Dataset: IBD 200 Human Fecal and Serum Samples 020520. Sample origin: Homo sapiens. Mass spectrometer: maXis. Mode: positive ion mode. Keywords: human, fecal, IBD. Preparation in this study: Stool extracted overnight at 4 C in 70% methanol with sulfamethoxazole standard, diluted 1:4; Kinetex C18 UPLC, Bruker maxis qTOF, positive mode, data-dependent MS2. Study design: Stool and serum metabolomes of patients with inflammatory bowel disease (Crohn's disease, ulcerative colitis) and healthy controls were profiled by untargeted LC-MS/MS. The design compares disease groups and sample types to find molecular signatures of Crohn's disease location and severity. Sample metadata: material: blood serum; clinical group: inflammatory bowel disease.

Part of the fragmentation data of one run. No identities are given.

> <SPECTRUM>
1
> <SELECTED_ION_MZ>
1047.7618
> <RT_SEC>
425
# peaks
627.471/0.026
546.350/0.081
538.381/0.022
526.379/0.040
525.373/0.258
524.372/1.000
184.072/0.033
104.105/0.177

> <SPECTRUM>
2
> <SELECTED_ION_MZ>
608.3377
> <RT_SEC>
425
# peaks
608.333/0.132
562.314/0.230
547.357/0.134
546.353/0.162
510.764/0.083
507.286/0.052
506.292/0.218
503.246/0.077
488.283/0.173
487.279/0.207
477.228/0.109
468.226/0.059
459.223/0.106
444.241/0.059
342.300/0.056
236.985/0.127
180.957/0.061
162.943/0.061
146.979/0.058
105.109/0.077
104.105/1.000
86.094/0.061

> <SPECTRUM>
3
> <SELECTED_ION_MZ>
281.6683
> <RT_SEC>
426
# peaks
240.096/0.054
236.986/0.045
228.977/0.067
226.019/0.056
210.966/0.145
208.004/0.052
198.964/0.059
192.955/0.142
185.077/0.078
184.072/1.000
180.955/0.159
162.945/0.237
158.036/0.167
154.939/0.107
136.930/0.212
130.999/0.096
118.919/0.080
112.990/0.461
109.103/0.051
104.106/0.532
86.097/0.245
71.071/0.044

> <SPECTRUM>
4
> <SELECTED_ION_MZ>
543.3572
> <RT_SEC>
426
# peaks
506.358/0.060
488.283/0.123
487.279/1.000
341.307/0.044
146.979/0.023
105.109/0.036
104.106/0.555
86.095/0.042

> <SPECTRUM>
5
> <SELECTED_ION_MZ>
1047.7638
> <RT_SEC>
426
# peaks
547.363/0.059
546.360/0.125
526.391/0.036
525.374/0.251
524.372/1.000
487.282/0.035
184.074/0.045
105.109/0.042
104.106/0.167

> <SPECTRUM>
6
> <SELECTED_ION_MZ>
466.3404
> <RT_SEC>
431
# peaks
448.317/0.113
392.298/0.064
349.038/0.048
313.337/0.053
312.326/0.126
307.904/0.054
295.317/0.226
294.315/1.000
207.039/0.049
142.027/0.065
134.999/0.059
98.987/0.074
84.080/0.140
83.085/0.115

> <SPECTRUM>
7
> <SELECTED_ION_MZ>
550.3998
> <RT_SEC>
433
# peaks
473.302/0.042
343.260/0.041
285.154/0.044
258.108/0.083
185.078/0.096
184.072/1.000
124.998/0.080
104.104/0.227
86.096/0.048

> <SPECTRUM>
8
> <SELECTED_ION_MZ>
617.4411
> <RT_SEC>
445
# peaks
600.430/0.073
599.417/0.185
558.017/0.186
540.005/0.475
514.349/0.286
513.342/0.772
477.988/0.235
475.996/0.095
455.986/0.083
427.270/0.457
344.248/0.173
343.245/0.611
258.176/0.138
257.174/1.000
239.163/0.199
221.155/0.131
189.111/0.157
172.100/0.073
171.101/0.662
153.089/0.087
125.094/0.205
69.069/0.078

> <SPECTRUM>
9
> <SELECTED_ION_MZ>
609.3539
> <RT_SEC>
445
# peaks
607.399/0.478
606.898/1.000
606.388/0.619
349.986/0.302

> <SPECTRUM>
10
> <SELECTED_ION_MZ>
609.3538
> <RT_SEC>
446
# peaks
607.328/0.245
606.901/0.446
606.385/1.000
544.349/0.305
484.958/0.249
448.856/0.283
252.890/0.326
103.073/0.378
59.050/0.266

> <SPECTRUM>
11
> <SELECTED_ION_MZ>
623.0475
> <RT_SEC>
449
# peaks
602.018/0.045
559.017/0.071
558.020/0.297
541.007/0.109
540.004/1.000
478.995/0.048
477.988/0.275
475.999/0.234
455.985/0.194
416.966/0.049
415.971/0.120
413.976/0.119
395.966/0.048
393.972/0.193
353.959/0.075
351.959/0.098
331.952/0.085
290.925/0.059
184.071/0.118

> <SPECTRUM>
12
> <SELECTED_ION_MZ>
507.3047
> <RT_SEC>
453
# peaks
505.287/1.000
432.899/0.914
181.080/0.814
168.941/0.971

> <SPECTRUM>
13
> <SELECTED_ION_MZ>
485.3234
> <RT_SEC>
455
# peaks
399.234/0.466
399.203/0.422
258.176/0.522
257.173/0.633
239.155/0.373
229.141/0.733
211.128/0.404
189.111/0.472
171.098/0.683
126.098/0.379
125.096/1.000
125.060/0.565
107.083/0.441
97.101/0.590
93.071/0.416

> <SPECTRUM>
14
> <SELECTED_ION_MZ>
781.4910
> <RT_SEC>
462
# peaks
779.516/0.041
723.551/0.044
722.541/0.057
486.822/0.041
184.072/1.000

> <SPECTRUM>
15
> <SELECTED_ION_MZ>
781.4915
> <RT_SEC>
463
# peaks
724.554/0.031
723.543/0.028
722.551/0.065
598.550/0.032
185.076/0.039
184.072/1.000
86.095/0.038

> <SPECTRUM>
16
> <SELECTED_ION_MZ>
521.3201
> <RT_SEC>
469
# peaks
519.263/1.000
277.931/0.259
237.120/0.295
184.072/0.473

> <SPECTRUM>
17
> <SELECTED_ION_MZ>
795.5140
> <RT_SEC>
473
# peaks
184.071/1.000
170.737/0.045

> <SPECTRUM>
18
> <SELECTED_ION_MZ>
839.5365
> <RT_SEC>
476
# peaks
837.682/0.172
837.620/0.132
836.677/0.356
836.612/0.129
835.677/0.250
781.630/0.113
779.620/0.179
778.601/0.185
777.603/0.154
776.597/0.356
776.535/0.187
654.620/0.092
653.603/0.138
652.588/0.123
652.543/0.098
598.546/0.090
527.299/0.093
431.789/0.089
195.111/0.098
185.078/0.087
184.072/1.000
146.980/0.169

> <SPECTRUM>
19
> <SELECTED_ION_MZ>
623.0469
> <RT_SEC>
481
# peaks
558.015/0.326
541.007/0.132
540.005/1.000
496.003/0.070
494.010/0.046
478.995/0.038
477.987/0.300
475.995/0.200
457.988/0.063
455.989/0.194
415.972/0.114
413.981/0.089
395.966/0.045
393.969/0.199
373.962/0.056
353.964/0.040
351.959/0.086
331.952/0.085
290.007/0.035
289.941/0.044
287.945/0.038
269.935/0.039

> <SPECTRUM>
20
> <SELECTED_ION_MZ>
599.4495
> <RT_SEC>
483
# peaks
596.381/0.044
535.320/0.076
481.974/0.043
417.811/0.035
355.208/0.059
338.209/0.128
337.203/1.000
320.198/0.132
319.195/0.361
305.135/0.039
140.064/0.049

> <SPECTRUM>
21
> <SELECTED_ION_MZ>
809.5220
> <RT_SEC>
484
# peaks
185.076/0.039
184.072/1.000

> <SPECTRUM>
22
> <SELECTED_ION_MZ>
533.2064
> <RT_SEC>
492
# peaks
531.345/0.025
384.182/0.051
383.183/0.133
382.180/0.504
338.908/0.025
232.174/0.230
231.173/1.000
201.122/0.023
176.124/0.041
175.111/0.325
162.099/0.087
161.095/0.661
160.088/0.026
147.117/0.058
136.019/0.045
133.063/0.034
107.082/0.028

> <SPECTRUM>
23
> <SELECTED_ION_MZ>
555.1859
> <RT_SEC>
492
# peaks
552.633/0.043
406.167/0.068
405.171/0.219
404.163/1.000
128.953/0.031
121.066/0.032

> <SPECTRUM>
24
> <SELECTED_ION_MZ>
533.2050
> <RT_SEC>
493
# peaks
383.185/0.164
382.183/0.586
233.179/0.044
232.177/0.157
231.172/1.000
189.124/0.088
176.114/0.072
175.112/0.337
162.099/0.105
161.095/0.894
147.076/0.057
133.097/0.045
132.159/0.041

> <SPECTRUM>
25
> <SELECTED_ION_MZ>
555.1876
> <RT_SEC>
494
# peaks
424.264/0.050
406.166/0.128
405.167/0.161
404.162/1.000
107.084/0.042

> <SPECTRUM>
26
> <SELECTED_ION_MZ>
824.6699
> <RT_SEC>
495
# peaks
822.641/0.084
821.658/0.132
764.593/0.092
640.592/0.049
257.168/0.086
184.072/1.000
103.077/0.092

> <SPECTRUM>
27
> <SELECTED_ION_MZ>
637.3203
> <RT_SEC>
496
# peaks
583.252/0.122
582.247/0.258
581.243/1.000
526.175/0.085
525.180/0.337
394.083/0.064
393.087/0.300
337.022/0.223
199.101/0.059
147.114/0.053

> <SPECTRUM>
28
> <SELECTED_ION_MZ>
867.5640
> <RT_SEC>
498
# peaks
810.594/0.251
809.597/0.200
808.583/0.234
807.632/0.471
796.570/0.197
748.563/0.377
606.542/0.189
184.071/1.000
146.978/0.172

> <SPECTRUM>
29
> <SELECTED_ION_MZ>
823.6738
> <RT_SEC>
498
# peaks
821.647/0.136
820.628/0.046
819.611/0.060
764.592/0.052
763.583/0.046
762.581/0.093
186.074/0.073
184.072/1.000
146.979/0.078
133.082/0.057
86.095/0.097

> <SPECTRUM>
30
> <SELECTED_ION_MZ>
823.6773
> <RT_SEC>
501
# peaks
823.676/0.072
821.636/0.125
763.511/0.049
762.578/0.187
640.598/0.063
639.591/0.070
638.582/0.079
235.134/0.047
207.107/0.049
185.076/0.128
184.073/1.000

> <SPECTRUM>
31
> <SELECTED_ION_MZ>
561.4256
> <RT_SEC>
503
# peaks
559.414/1.000
559.132/0.326
419.278/0.289
160.120/0.261

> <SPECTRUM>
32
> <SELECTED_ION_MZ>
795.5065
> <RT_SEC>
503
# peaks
793.515/0.024
736.567/0.023
185.072/0.079
184.072/1.000
147.101/0.020
133.084/0.027
86.096/0.052

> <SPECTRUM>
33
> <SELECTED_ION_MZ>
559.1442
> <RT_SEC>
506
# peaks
357.063/1.000
339.254/0.797
299.060/0.726
281.173/0.869
223.061/0.916
90.979/0.905
73.045/0.797

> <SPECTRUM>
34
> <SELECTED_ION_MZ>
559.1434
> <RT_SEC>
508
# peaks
357.073/0.994
356.061/0.369
281.165/0.450
223.064/1.000

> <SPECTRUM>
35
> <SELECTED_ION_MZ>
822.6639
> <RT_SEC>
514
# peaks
819.613/0.041
775.527/0.038
765.598/0.035
764.608/0.033
763.576/0.055
762.580/0.108
759.526/0.033
639.596/0.059
638.577/0.035
216.923/0.039
191.125/0.046
184.072/1.000
146.980/0.064
143.817/0.035
134.093/0.049

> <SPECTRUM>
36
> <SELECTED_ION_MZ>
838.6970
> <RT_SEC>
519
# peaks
838.693/0.199
836.670/0.260
835.668/0.623
835.606/0.320
834.668/0.153
834.594/0.168
781.614/0.078
779.615/0.105
778.609/0.139
777.601/0.176
776.591/0.600
776.527/0.095
775.572/0.125
775.532/0.157
654.622/0.091
653.602/0.110
652.602/0.222
652.527/0.114
651.527/0.114
184.071/1.000
146.980/0.260
133.084/0.083

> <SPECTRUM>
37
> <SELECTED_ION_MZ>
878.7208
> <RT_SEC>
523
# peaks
876.682/0.086
861.591/0.074
849.566/0.055
822.652/0.072
821.651/0.067
818.611/0.085
810.622/0.065
809.643/0.104
750.577/0.058
624.584/0.083
185.075/0.090
184.071/1.000
140.094/0.060
133.083/0.057

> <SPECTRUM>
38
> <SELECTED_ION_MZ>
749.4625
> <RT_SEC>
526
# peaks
746.605/0.075
729.123/0.056
599.016/0.059
462.284/0.056
420.801/0.057
403.243/0.065
392.250/0.067
385.246/0.059
279.168/0.070
185.074/0.142
184.071/1.000
179.115/0.074
89.060/0.080

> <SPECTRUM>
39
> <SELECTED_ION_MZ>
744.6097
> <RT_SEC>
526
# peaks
604.597/0.080
482.290/0.068
412.310/0.061
209.123/0.055
184.072/1.000
158.091/0.061
147.098/0.069
133.084/0.181
89.060/0.057
86.096/0.079

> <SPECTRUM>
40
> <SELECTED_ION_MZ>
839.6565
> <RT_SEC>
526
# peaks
839.657/0.057
837.676/0.213
836.666/0.176
836.610/0.076
835.666/0.159
835.596/0.092
782.565/0.039
781.620/0.066
779.607/0.085
778.603/0.268
777.593/0.119
777.544/0.066
776.588/0.168
776.530/0.093
654.619/0.068
653.610/0.114
652.601/0.117
186.078/0.037
184.072/1.000
146.979/0.053
133.085/0.067
86.096/0.088

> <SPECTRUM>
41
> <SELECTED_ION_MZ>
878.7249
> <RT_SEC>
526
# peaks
878.719/0.128
876.680/0.159
821.651/0.083
810.593/0.100
809.656/0.112
808.605/0.062
807.621/0.097
762.600/0.051
750.537/0.054
184.071/1.000
89.062/0.071

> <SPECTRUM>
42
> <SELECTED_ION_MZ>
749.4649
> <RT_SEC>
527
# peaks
717.360/0.056
338.954/0.054
195.111/0.051
191.129/0.091
186.126/0.056
185.071/0.056
184.072/1.000
147.097/0.054
133.084/0.099
129.088/0.056
109.073/0.072
103.071/0.071
97.100/0.065

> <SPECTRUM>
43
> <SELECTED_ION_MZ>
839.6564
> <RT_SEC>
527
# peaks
837.682/0.305
836.668/0.158
836.605/0.093
835.669/0.152
835.595/0.122
781.619/0.066
779.611/0.082
778.606/0.192
777.594/0.150
776.596/0.142
655.617/0.039
654.612/0.068
653.604/0.121
653.543/0.032
652.600/0.096
652.532/0.049
201.132/0.031
185.074/0.049
184.072/1.000
146.980/0.094
133.086/0.032
86.095/0.062

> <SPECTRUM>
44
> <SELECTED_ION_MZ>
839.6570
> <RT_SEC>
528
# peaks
839.650/0.101
837.682/0.202
837.609/0.058
836.669/0.158
836.610/0.116
835.667/0.162
835.603/0.148
779.610/0.104
778.609/0.188
777.598/0.148
777.534/0.046
776.583/0.158
655.628/0.100
654.613/0.069
653.610/0.094
652.596/0.165
652.535/0.077
185.076/0.070
184.072/1.000
177.114/0.037
147.101/0.047
146.983/0.064

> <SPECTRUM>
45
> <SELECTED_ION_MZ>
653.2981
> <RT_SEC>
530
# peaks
651.311/0.054
626.406/0.058
599.228/0.116
598.229/0.361
597.220/1.000
542.161/0.154
541.159/0.609
486.101/0.056
410.060/0.070
409.058/0.245
353.003/0.183
329.094/0.385
310.927/0.056
239.047/0.079
151.034/0.053
147.117/0.076
89.058/0.168

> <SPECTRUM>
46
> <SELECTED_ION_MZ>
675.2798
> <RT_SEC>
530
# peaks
489.825/0.271
409.129/0.412
408.137/0.733
407.140/0.991
307.188/0.267
266.152/0.276
253.085/0.294
184.074/0.887
133.084/1.000

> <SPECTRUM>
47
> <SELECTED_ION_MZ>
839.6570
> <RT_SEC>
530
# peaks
837.679/0.117
836.671/0.119
835.672/0.121
835.599/0.049
781.627/0.036
779.607/0.087
778.608/0.135
777.599/0.126
776.590/0.148
655.616/0.030
654.604/0.047
653.612/0.044
653.541/0.023
652.601/0.095
185.075/0.047
184.072/1.000
146.980/0.039
133.086/0.036

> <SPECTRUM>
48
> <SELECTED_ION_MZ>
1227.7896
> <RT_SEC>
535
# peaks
1211.754/0.067
1210.764/0.104
1209.753/0.140
1024.682/0.093
1008.668/0.070
1007.672/0.130
1006.667/0.179
862.637/0.112
845.612/0.060
844.610/0.195
701.572/0.068
682.558/0.105
540.522/0.057
539.527/0.166
538.519/0.286
522.515/0.103
521.510/0.418
520.509/1.000
502.500/0.060
366.137/0.106
205.085/0.068
204.085/0.688

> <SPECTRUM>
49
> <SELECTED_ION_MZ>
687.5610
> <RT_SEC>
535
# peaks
652.220/0.083
651.214/0.155
543.507/0.049
362.808/0.044
331.102/0.067
184.072/1.000
133.103/0.048
89.058/0.128

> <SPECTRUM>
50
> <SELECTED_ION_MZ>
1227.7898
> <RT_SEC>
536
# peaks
1210.748/0.040
1209.752/0.114
1025.680/0.049
1024.669/0.061
1008.689/0.043
1007.675/0.186
1006.671/0.238
862.630/0.040
845.618/0.058
844.612/0.166
691.251/0.036
690.241/0.053
682.562/0.106
539.526/0.135
538.522/0.307
528.193/0.050
522.511/0.080
521.511/0.451
520.508/1.000
366.137/0.114
204.085/0.827
186.073/0.089

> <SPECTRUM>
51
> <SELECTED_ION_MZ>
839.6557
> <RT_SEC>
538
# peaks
837.687/0.107
836.665/0.091
836.608/0.025
835.666/0.108
835.601/0.048
781.613/0.021
779.611/0.036
778.605/0.107
777.586/0.105
776.594/0.103
776.517/0.020
654.624/0.079
653.602/0.032
652.602/0.060
652.536/0.035
185.076/0.076
184.072/1.000
133.083/0.021
89.059/0.029

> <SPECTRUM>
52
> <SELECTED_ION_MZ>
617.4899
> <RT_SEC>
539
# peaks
615.458/0.400
558.022/0.467
541.015/0.154
540.003/1.000
478.979/0.119
477.993/0.836
475.986/0.460
455.985/0.297
413.979/0.303
393.973/0.272
351.960/0.149
339.251/0.427
337.233/0.154
335.211/0.101
331.951/0.117
269.940/0.094
265.267/0.286
264.268/0.838
204.082/0.140
186.080/0.094
168.060/0.303
138.054/0.745

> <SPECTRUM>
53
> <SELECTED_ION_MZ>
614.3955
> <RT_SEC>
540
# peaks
520.509/0.268
445.119/0.258
430.088/0.100
374.096/0.130
373.098/0.279
372.096/0.345
371.103/0.628
359.029/0.105
357.069/0.349
356.069/0.548
355.070/1.000
339.256/0.252
330.245/0.096
299.061/0.207
264.265/0.416
225.060/0.117
224.061/0.107
223.062/0.193
204.085/0.397
168.063/0.534
144.065/0.114
138.054/0.161

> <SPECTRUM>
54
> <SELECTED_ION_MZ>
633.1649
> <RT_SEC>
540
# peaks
571.400/0.231
447.114/0.281
373.098/0.512
371.100/0.431
361.018/0.194
359.025/0.227
357.066/1.000
356.071/0.639
355.067/0.348
342.011/0.264
301.056/0.227
281.053/0.438
279.153/0.217
268.000/0.475
266.992/0.224
225.069/0.298
184.070/0.408
150.045/0.274
73.046/0.318

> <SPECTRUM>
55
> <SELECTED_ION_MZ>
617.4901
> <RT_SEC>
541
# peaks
615.460/0.069
615.396/0.048
558.018/0.418
541.337/0.047
540.006/1.000
502.496/0.051
477.988/0.344
475.993/0.130
455.983/0.169
415.972/0.091
413.973/0.167
393.967/0.152
358.068/0.054
352.948/0.055
340.252/0.112
339.249/0.312
337.232/0.168
331.956/0.071
264.272/0.088
168.067/0.062
138.053/0.149
124.086/0.049

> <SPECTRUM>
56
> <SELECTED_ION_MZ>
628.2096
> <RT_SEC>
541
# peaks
429.092/0.153
372.100/0.102
371.099/0.285
359.033/0.229
358.068/0.123
357.070/0.091
356.068/0.478
355.069/1.000
301.059/0.123
300.040/0.080
299.058/0.267
286.011/0.086
285.010/0.226
281.048/0.296
267.990/0.082
266.996/0.197
251.091/0.097
225.040/0.189
224.066/0.095
223.065/0.575
207.029/0.111
73.045/0.230

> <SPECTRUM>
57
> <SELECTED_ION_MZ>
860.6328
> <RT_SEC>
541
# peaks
860.622/0.205
843.600/0.139
842.603/0.151
801.535/0.083
677.564/0.068
633.146/0.043
536.499/0.047
520.496/0.057
519.496/0.320
518.494/1.000
501.475/0.099
500.482/0.222
488.484/0.134
383.898/0.048
283.120/0.045
280.259/0.073
264.264/0.057
263.253/0.181
262.250/0.701
256.263/0.049
250.252/0.046
184.076/0.140

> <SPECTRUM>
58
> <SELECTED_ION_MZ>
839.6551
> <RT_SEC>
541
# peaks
837.677/0.135
837.612/0.024
836.658/0.065
835.662/0.091
835.597/0.047
781.621/0.023
779.623/0.049
778.610/0.136
777.595/0.065
777.541/0.023
776.590/0.070
655.623/0.022
654.612/0.048
653.598/0.032
652.596/0.044
185.076/0.087
184.072/1.000
86.095/0.031

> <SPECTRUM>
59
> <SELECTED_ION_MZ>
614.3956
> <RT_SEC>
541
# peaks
611.347/0.185
520.507/0.171
445.131/0.139
430.087/0.214
374.105/0.168
373.093/0.239
372.104/0.451
371.098/0.287
360.026/0.131
359.027/0.138
357.064/0.199
356.068/0.766
355.068/1.000
340.250/0.127
339.252/0.703
337.232/0.231
286.012/0.136
266.997/0.197
264.266/0.191
223.062/0.205
204.084/0.188
138.055/0.157

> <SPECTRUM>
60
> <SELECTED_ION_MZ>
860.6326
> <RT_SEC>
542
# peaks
843.593/0.121
842.596/0.186
807.636/0.053
801.541/0.053
795.619/0.050
677.551/0.052
519.501/0.334
518.490/1.000
502.496/0.079
501.487/0.105
500.481/0.096
489.493/0.054
403.229/0.052
280.263/0.071
264.255/0.061
263.249/0.071
262.253/0.735
250.256/0.103
236.239/0.050
184.071/0.264
159.136/0.055
86.094/0.057

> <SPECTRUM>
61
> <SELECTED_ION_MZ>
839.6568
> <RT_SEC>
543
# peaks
837.681/0.107
836.667/0.077
836.603/0.028
835.663/0.080
835.604/0.021
779.607/0.036
778.607/0.047
777.592/0.049
776.586/0.053
654.608/0.057
653.604/0.044
652.607/0.036
185.075/0.088
184.072/1.000
146.980/0.024
133.086/0.027

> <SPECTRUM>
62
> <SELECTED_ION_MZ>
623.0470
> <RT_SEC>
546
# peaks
558.017/0.316
541.005/0.118
540.006/1.000
477.989/0.395
475.993/0.139
457.978/0.051
455.987/0.142
415.972/0.099
413.976/0.089
393.968/0.164
351.963/0.052
331.954/0.061

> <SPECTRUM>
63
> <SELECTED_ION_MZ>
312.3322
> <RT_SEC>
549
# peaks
242.248/0.238
228.229/0.294
128.105/0.376
102.092/1.000
97.091/0.245
88.073/0.487
83.084/0.253
69.067/0.279
